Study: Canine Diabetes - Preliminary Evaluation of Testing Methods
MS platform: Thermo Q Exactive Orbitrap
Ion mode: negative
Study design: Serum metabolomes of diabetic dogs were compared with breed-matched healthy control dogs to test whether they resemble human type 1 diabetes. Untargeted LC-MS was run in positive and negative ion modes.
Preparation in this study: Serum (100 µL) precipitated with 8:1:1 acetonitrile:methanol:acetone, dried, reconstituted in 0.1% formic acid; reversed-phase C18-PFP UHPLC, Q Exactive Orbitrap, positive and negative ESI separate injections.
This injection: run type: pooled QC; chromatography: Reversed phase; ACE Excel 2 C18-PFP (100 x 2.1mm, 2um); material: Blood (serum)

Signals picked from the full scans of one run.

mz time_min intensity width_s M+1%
210.9721 0.90 9.4e4 3 -
244.0137 0.90 9.0e4 2 -
263.0387 0.90 8.2e4 2 -
245.0579 0.90 8.0e4 2 -
228.0489 0.90 7.9e4 2 -
97.0039 0.90 6.4e4 4 -
250.0307 0.90 4.3e4 2 -
288.9499 0.90 3.4e4 3 -
171.9104 0.90 3.3e4 5 -
193.0240 0.90 3.3e4 4 -
89.0749 0.90 1.3e5 2 -
152.9784 0.91 1.4e5 64 -
88.8991 0.91 1.1e5 1 -
92.9743 0.91 5.7e4 66 -
89.0765 0.91 7.1e4 1 -
117.0192 0.91 4.8e4 7 -
149.0454 0.92 1.1e5 2 -
231.8946 0.92 4.1e4 33 -
322.8978 0.92 2.2e5 64 -
96.0087 0.92 3.5e4 12 -
180.9733 0.93 2.1e5 64 -
222.9356 0.93 1.2e5 63 -
178.9774 0.93 9.8e4 62 -
118.0145 0.93 1.5e5 71 -
202.9693 0.93 6.5e4 65 -
343.9946 0.93 4.4e4 2 -
150.9828 0.93 3.4e4 18 -
299.9176 0.94 3.4e4 5 -
128.9805 0.94 9.2e4 65 -
257.8191 0.94 7.1e4 5 -
255.8220 0.95 6.7e4 4 -
195.8109 0.95 5.5e4 5 -
89.0751 0.95 6.2e4 2 -
344.8797 0.96 7.2e4 63 -
197.8078 0.96 6.0e4 5 -
308.9151 0.96 3.7e4 5 -
160.9178 0.97 6.9e4 63 -
158.9785 0.98 8.1e4 63 -
156.9627 0.98 4.4e4 63 -
102.9487 0.99 4.4e4 45 -
175.9593 0.99 7.6e4 63 -
100.9879 0.99 1.2e5 5 -
401.0070 1.02 3.5e4 2 -
148.9545 1.03 1.2e5 63 -
100.9879 1.03 1.1e5 3 -
379.0252 1.03 1.1e5 3 16
394.9898 1.03 8.8e4 2 10
132.0124 1.03 8.1e4 3 -
351.0000 1.03 7.9e4 2 -
202.0156 1.03 7.0e4 2 -
210.9722 1.03 6.4e4 2 -
410.9623 1.03 4.6e4 2 -
365.0244 1.03 3.7e4 2 -
166.0178 1.03 3.5e4 2 -
506.9665 1.03 3.4e4 1 -
298.9166 1.04 2.0e5 62 -
88.8989 1.04 8.4e4 1 -
89.0752 1.05 8.7e4 2 -
88.9013 1.05 4.6e4 2 -
258.9150 1.06 4.5e4 43 -
115.0036 1.07 3.4e4 2 -
100.9879 1.08 1.1e5 3 -
198.9362 1.10 1.9e5 64 -
170.8332 1.10 3.4e4 4 -
100.9879 1.10 1.1e5 3 -
88.8987 1.12 7.8e4 1 -
262.0014 1.12 4.0e4 2 -
89.0753 1.12 1.3e5 3 -
88.9011 1.13 7.5e4 4 -
89.0109 1.14 1.6e5 3 -
257.8191 1.16 4.7e4 8 -
195.8109 1.17 4.1e4 5 -
255.8220 1.18 5.5e4 7 -
197.8079 1.19 4.8e4 15 -
218.9820 1.22 2.0e5 2 4
100.9879 1.22 1.2e5 10 -
262.9720 1.22 7.8e4 2 -
146.9829 1.22 7.2e4 2 -
188.9493 1.22 5.3e4 2 -
129.0167 1.22 5.2e4 2 -
286.9696 1.22 4.4e4 2 -
201.0383 1.22 4.3e4 1 -
201.0014 1.22 1.5e5 2 -
202.0832 1.23 1.3e5 2 -
292.0785 1.23 3.8e4 2 -
248.9602 1.23 8.0e4 4 -
254.8843 1.24 4.1e4 56 -
84.9903 1.25 1.8e5 64 -
89.0748 1.25 8.4e4 3 -
374.9127 1.25 5.0e4 56 -
102.0196 1.25 4.6e4 41 -
146.0097 1.25 5.2e4 16 -
101.0072 1.25 4.3e4 45 -
302.8981 1.25 3.9e4 9 -
88.9005 1.26 7.5e4 2 -
103.0034 1.27 1.3e5 14 -
260.8972 1.27 3.5e4 2 -
89.0099 1.27 2.0e5 7 -
130.0145 1.27 1.6e5 13 -
115.9989 1.27 5.1e4 41 -
